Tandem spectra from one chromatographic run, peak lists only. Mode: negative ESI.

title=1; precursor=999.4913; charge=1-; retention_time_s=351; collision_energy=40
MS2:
90.9219 <452>,
90.9320 <926>,
91.9300 <779>,
93.9457 <233>,
109.9409 <190>,
146.9221 <163>,
147.9197 <199>,
149.9358 <999>,
193.9259 <559>,
263.8028 <157>

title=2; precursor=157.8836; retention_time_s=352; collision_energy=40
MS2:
58.0284 <143>,
98.0597 <36>,
112.0752 <13>,
113.9249 <18>,
114.0912 <49>,
116.0704 <166>,
125.9272 <14>,
140.0709 <44>,
141.8893 <110>,
157.8843 <999>

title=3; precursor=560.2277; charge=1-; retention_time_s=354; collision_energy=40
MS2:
158.8848 <114>,
158.8938 <81>,
159.8930 <999>,
175.8884 <57>,
528.2383 <460>

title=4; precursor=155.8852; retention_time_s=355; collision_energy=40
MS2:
113.9248 <9>,
139.8910 <90>,
155.8860 <999>

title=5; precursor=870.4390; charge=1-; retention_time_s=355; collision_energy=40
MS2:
61.9868 <105>,
78.9575 <999>,
99.9243 <284>,
115.9195 <142>,
179.8913 <360>,
180.8991 <114>,
196.8941 <524>,
526.2048 <242>,
810.3933 <132>,
870.4414 <218>

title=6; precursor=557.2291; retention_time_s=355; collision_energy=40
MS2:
155.8861 <160>,
156.8938 <999>,
172.8890 <50>,
525.2393 <450>

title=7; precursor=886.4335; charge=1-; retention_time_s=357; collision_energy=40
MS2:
78.9575 <999>,
99.9243 <124>,
115.9193 <152>,
116.9272 <335>,
177.9117 <101>,
179.8913 <404>,
180.8993 <218>,
196.8941 <545>,
219.9235 <90>,
526.2032 <894>

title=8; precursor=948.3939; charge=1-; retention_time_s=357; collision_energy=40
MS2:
78.9575 <654>,
146.8972 <70>,
162.8924 <340>,
225.8572 <88>,
241.8613 <121>,
242.8603 <544>,
257.8475 <127>,
588.1631 <170>,
916.2383 <81>,
916.4052 <999>

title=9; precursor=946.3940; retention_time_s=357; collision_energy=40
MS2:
78.9575 <864>,
144.8968 <85>,
159.8929 <142>,
160.8923 <252>,
175.8782 <79>,
239.8613 <212>,
240.8589 <443>,
586.1647 <272>,
817.3809 <80>,
914.4057 <999>

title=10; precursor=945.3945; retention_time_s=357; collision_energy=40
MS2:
78.9575 <568>,
158.8931 <90>,
159.8931 <286>,
239.8611 <432>,
254.8478 <80>,
264.8907 <104>,
426.2265 <83>,
585.1620 <169>,
745.8345 <86>,
913.4061 <999>

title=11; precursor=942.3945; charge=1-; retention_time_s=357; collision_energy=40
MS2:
78.9576 <512>,
140.8990 <86>,
156.8934 <195>,
236.8613 <429>,
582.1647 <156>,
904.8336 <134>,
910.4009 <999>

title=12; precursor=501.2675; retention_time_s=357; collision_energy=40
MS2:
99.9243 <999>,
115.9192 <182>,
116.9273 <512>,
132.9221 <91>,
276.9899 <50>

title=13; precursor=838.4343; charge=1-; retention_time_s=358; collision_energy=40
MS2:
78.9573 <999>,
179.8923 <412>,
226.9315 <462>,
257.1210 <341>,
279.2293 <437>,
327.2317 <328>,
474.3157 <345>,
485.3754 <401>,
571.0205 <340>,
838.4271 <689>

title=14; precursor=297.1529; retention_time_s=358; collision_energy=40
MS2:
62.9625 <51>,
99.9244 <22>,
183.0114 <548>,
197.0271 <43>,
217.0088 <22>,
228.9896 <39>,
256.9839 <28>,
276.9887 <35>,
297.1530 <999>

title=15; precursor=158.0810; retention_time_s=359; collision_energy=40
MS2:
58.0283 <219>,
114.0911 <65>,
115.9194 <999>,
116.0704 <270>,
116.9272 <45>,
140.0704 <62>,
141.8896 <62>,
142.8899 <41>,
158.0814 <120>

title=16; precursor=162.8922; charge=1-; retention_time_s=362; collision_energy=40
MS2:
68.9943 <9>,
90.0918 <6>,
91.0176 <6>,
92.9943 <74>,
94.9925 <8>,
118.9913 <15>,
135.0442 <9>,
142.9917 <34>,
145.8896 <65>,
162.8926 <999>

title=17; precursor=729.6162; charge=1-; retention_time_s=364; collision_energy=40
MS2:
52.8048 <422>,
68.2210 <433>,
83.3878 <470>,
96.5110 <999>,
105.8655 <454>,
289.3851 <427>,
308.0971 <487>

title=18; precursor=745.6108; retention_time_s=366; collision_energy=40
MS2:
60.9536 <235>,
69.9283 <469>,
78.9575 <999>,
279.2330 <379>,
281.2263 <313>,
401.8706 <245>,
483.7910 <262>,
580.0133 <241>,
604.5168 <288>,
696.3112 <279>

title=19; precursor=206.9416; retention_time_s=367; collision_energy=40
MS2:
92.9942 <63>,
116.9942 <104>,
118.9919 <81>,
162.9819 <101>,
164.8946 <999>,
166.9921 <102>,
174.8601 <212>,
186.9979 <109>,
206.9426 <124>

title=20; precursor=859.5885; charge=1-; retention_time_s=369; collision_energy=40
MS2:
115.9194 <999>,
116.9272 <43>,
158.9747 <223>

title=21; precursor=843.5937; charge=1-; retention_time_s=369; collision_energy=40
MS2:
115.9194 <999>,
158.9742 <225>

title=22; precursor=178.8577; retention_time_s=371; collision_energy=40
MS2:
68.9941 <19>,
90.9968 <27>,
92.9943 <47>,
116.9193 <22>,
130.9921 <32>,
134.9870 <30>,
159.0055 <21>,
161.8847 <250>,
162.8927 <100>,
178.8578 <999>

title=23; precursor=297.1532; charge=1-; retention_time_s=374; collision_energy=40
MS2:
62.9625 <39>,
183.0114 <472>,
184.0193 <32>,
197.0279 <59>,
216.0102 <23>,
228.9894 <35>,
256.9840 <31>,
276.9909 <28>,
297.1530 <999>

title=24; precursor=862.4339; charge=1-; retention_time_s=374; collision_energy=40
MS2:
78.9575 <999>,
99.9242 <369>,
115.9190 <221>,
152.9946 <152>,
179.8912 <235>,
196.8948 <384>,
255.2331 <319>,
518.1948 <170>,
802.3813 <177>,
862.4303 <360>

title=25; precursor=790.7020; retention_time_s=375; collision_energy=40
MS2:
78.9575 <999>,
152.9948 <391>,
255.2333 <583>,
281.2491 <323>,
283.2435 <334>,
327.2330 <721>,
417.2420 <125>,
421.4154 <344>,
439.4290 <142>,
703.6703 <579>

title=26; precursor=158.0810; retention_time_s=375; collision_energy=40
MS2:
58.0283 <215>,
98.0594 <40>,
114.0910 <64>,
115.9194 <999>,
116.0704 <258>,
140.0705 <56>,
158.0812 <114>

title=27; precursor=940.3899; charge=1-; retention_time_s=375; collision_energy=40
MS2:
78.9574 <703>,
115.9194 <999>,
146.8983 <142>,
158.9747 <258>,
162.8932 <379>,
242.8608 <661>,
267.8922 <103>,
401.1244 <97>,
580.1604 <120>,
908.4049 <729>

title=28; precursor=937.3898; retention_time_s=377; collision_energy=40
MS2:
78.9574 <652>,
158.8926 <113>,
159.8929 <410>,
168.8943 <172>,
215.9200 <109>,
239.8608 <616>,
255.2331 <100>,
398.1279 <113>,
577.1594 <152>,
905.4002 <999>

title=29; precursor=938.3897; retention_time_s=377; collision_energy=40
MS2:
78.9575 <521>,
159.8930 <168>,
160.8918 <319>,
216.9193 <78>,
239.8606 <153>,
240.8598 <470>,
255.2333 <68>,
265.8909 <82>,
578.1554 <163>,
906.4014 <999>

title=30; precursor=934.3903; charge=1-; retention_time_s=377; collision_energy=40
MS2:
78.9576 <572>,
156.8938 <439>,
236.8616 <647>,
255.2330 <127>,
261.8926 <100>,
362.7964 <103>,
574.1611 <271>,
653.4525 <123>,
773.2509 <106>,
902.3975 <999>

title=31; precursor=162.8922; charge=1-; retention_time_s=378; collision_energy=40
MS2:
68.9942 <12>,
91.0174 <10>,
92.9944 <58>,
114.9982 <13>,
116.9195 <26>,
118.9911 <25>,
119.0495 <12>,
142.9922 <52>,
145.8895 <49>,
162.8926 <999>

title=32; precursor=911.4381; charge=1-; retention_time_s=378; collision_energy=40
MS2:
78.9575 <999>,
152.9948 <111>,
194.0234 <88>,
270.9676 <111>,
411.4111 <85>,
511.2120 <116>,
527.2032 <105>,
555.2027 <213>,
627.1888 <120>,
819.4223 <111>

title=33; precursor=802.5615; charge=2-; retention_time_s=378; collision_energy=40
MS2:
187.5149 <57>,
231.2078 <49>,
253.2170 <313>,
255.2329 <202>,
279.2316 <223>,
281.2484 <668>,
281.9824 <61>,
540.1463 <64>,
742.5422 <999>,
802.5592 <93>

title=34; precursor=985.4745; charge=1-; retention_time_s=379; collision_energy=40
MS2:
78.9575 <999>,
99.9245 <150>,
115.9195 <237>,
116.9273 <312>,
179.8913 <258>,
180.8991 <197>,
196.8943 <394>,
283.2635 <119>,
967.4612 <228>,
985.4772 <510>

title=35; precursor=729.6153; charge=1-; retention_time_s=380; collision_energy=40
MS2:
57.6002 <671>,
61.1751 <645>,
70.5186 <999>,
103.3324 <704>,
125.3291 <690>,
190.7636 <684>,
289.5331 <846>,
319.3869 <704>,
359.4679 <720>

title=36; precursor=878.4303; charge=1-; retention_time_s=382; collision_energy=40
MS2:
78.9575 <999>,
116.9271 <285>,
179.8915 <321>,
180.9000 <172>,
196.8941 <399>,
279.9679 <102>,
327.2318 <109>,
518.1972 <466>,
590.1957 <156>,
818.5649 <231>

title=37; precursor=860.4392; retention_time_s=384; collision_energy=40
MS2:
78.9575 <708>,
97.9299 <179>,
115.9193 <999>,
116.9194 <340>,
152.9951 <147>,
158.9744 <216>,
194.9000 <191>,
255.2339 <161>,
516.1951 <154>,
860.4329 <257>

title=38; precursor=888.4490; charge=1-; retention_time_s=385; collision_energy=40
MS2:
78.9575 <999>,
99.9245 <317>,
115.9192 <182>,
179.8916 <257>,
196.8945 <409>,
281.2488 <311>,
544.2146 <194>,
828.4022 <152>,
870.4368 <137>,
888.4406 <202>

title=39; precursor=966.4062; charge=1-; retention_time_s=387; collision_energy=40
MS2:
78.9575 <514>,
115.9194 <978>,
146.8969 <81>,
158.9744 <284>,
162.8922 <273>,
241.8611 <108>,
242.8608 <415>,
427.1411 <82>,
606.1706 <184>,
934.4172 <999>

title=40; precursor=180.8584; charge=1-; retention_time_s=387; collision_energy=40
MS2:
68.9942 <23>,
79.9558 <24>,
92.9927 <16>,
132.9894 <20>,
136.9827 <19>,
160.9847 <16>,
161.0006 <32>,
163.8872 <64>,
164.8949 <28>,
180.8585 <999>

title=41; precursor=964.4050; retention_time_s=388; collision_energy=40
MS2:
78.9576 <667>,
144.8968 <81>,
159.8931 <126>,
160.8917 <376>,
239.8611 <230>,
240.8594 <416>,
265.8900 <79>,
281.2482 <77>,
604.1734 <145>,
932.4172 <999>

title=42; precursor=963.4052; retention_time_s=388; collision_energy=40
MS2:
78.9575 <520>,
143.8977 <83>,
158.8921 <136>,
159.8930 <298>,
238.8602 <150>,
239.8603 <495>,
264.8932 <72>,
560.1346 <79>,
603.1725 <162>,
931.4178 <999>

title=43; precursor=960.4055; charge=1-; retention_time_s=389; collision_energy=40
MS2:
78.9576 <570>,
156.8937 <409>,
165.8949 <91>,
171.8819 <78>,
212.9223 <78>,
236.8615 <770>,
281.2497 <142>,
467.1238 <112>,
600.1740 <182>,
928.4172 <999>

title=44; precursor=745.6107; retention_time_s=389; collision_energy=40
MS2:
78.9575 <550>,
211.1802 <450>,
460.1690 <493>,
698.6913 <563>,
699.6084 <999>

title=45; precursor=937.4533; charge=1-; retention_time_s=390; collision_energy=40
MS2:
78.9576 <999>,
196.0386 <96>,
281.2504 <234>,
478.2929 <102>,
479.2938 <104>,
537.2247 <142>,
553.2145 <97>,
581.2189 <333>,
845.4446 <148>,
905.3986 <160>

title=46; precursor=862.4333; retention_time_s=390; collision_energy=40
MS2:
78.9576 <999>,
96.9680 <184>,
152.9950 <294>,
196.8948 <103>,
223.0028 <87>,
241.0126 <331>,
279.2326 <407>,
280.2361 <215>,
283.2640 <343>,
284.2669 <244>

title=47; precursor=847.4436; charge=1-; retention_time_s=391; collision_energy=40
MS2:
78.9576 <933>,
99.9243 <166>,
115.9193 <423>,
116.9275 <307>,
179.8916 <386>,
180.8996 <136>,
196.8944 <436>,
255.2337 <203>,
281.2485 <142>,
847.4464 <999>

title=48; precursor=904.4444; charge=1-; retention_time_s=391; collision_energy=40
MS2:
78.9575 <999>,
99.9244 <136>,
115.9188 <204>,
116.9273 <353>,
179.8916 <496>,
180.8992 <228>,
196.8940 <540>,
544.2139 <802>,
590.1989 <241>,
596.6713 <131>

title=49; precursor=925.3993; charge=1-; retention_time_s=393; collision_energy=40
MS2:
78.9574 <489>,
162.8927 <370>,
241.8608 <170>,
242.8597 <746>,
255.2332 <143>,
297.9180 <112>,
340.1314 <113>,
346.3143 <114>,
427.1375 <117>,
875.4015 <999>

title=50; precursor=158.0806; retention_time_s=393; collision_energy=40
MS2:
58.0283 <127>,
114.0912 <50>,
115.9194 <999>,
116.0704 <170>,
158.0812 <87>

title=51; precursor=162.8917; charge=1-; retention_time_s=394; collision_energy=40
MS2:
91.0175 <20>,
92.9942 <76>,
116.9191 <21>,
119.0492 <17>,
142.9919 <41>,
145.8901 <64>,
162.8926 <999>

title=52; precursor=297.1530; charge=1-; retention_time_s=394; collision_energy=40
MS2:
62.9623 <38>,
183.0114 <590>,
197.0269 <57>,
216.0092 <33>,
228.9890 <33>,
256.9836 <44>,
297.1529 <999>

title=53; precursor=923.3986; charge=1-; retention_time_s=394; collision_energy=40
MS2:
78.9574 <826>,
159.8935 <181>,
160.8917 <375>,
239.8597 <270>,
240.8595 <620>,
255.2332 <258>,
256.8518 <179>,
270.2781 <157>,
289.7097 <159>,
873.3988 <999>

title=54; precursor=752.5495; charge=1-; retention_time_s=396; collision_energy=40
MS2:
78.9575 <245>,
158.0260 <106>,
255.2332 <812>,
281.2484 <999>,
391.2306 <40>,
752.5523 <593>

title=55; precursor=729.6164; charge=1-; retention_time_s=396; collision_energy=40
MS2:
72.6477 <495>,
73.1200 <431>,
74.9316 <513>,
84.9051 <463>,
96.5034 <999>,
97.6330 <443>,
641.3759 <541>

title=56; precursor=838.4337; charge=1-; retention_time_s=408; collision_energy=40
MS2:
78.9575 <999>,
99.9245 <210>,
141.9588 <152>,
152.9945 <155>,
179.8920 <252>,
196.8942 <326>,
255.2333 <178>,
328.2375 <187>,
778.5656 <225>,
838.4291 <380>

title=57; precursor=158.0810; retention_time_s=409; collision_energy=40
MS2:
58.0283 <188>,
114.0911 <75>,
115.9194 <999>,
116.0704 <250>,
140.0704 <52>,
141.8896 <40>,
158.0813 <105>

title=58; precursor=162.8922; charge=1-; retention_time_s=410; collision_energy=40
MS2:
60.9480 <6>,
68.9942 <9>,
91.0175 <7>,
92.9943 <93>,
118.9912 <18>,
135.0439 <7>,
142.9918 <44>,
143.0108 <8>,
145.8895 <62>,
162.8926 <999>

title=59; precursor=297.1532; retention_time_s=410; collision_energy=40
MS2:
62.9625 <44>,
183.0113 <533>,
184.0196 <22>,
197.0266 <36>,
216.0100 <28>,
228.9898 <46>,
256.9832 <42>,
276.9888 <27>,
297.1529 <999>

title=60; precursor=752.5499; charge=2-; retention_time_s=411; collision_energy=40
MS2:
158.0259 <63>,
175.2112 <42>,
255.2328 <443>,
281.2483 <981>,
303.2342 <41>,
355.9955 <47>,
676.9688 <58>,
752.5509 <999>

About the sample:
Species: Mus musculus
Mass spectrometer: Thermo Q Exactive Plus Orbitrap
Study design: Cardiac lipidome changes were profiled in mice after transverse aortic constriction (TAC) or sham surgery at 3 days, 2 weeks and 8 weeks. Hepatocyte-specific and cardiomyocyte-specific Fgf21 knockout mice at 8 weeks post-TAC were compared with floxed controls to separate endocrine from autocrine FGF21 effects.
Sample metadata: method: negative ion mode, reversed phase C18; material: heart; time: 8 weeks post-surgery; genotype: hepatocyte-specific Fgf21 knockout (Alb-Cre); treatment: transverse aortic constriction
Study: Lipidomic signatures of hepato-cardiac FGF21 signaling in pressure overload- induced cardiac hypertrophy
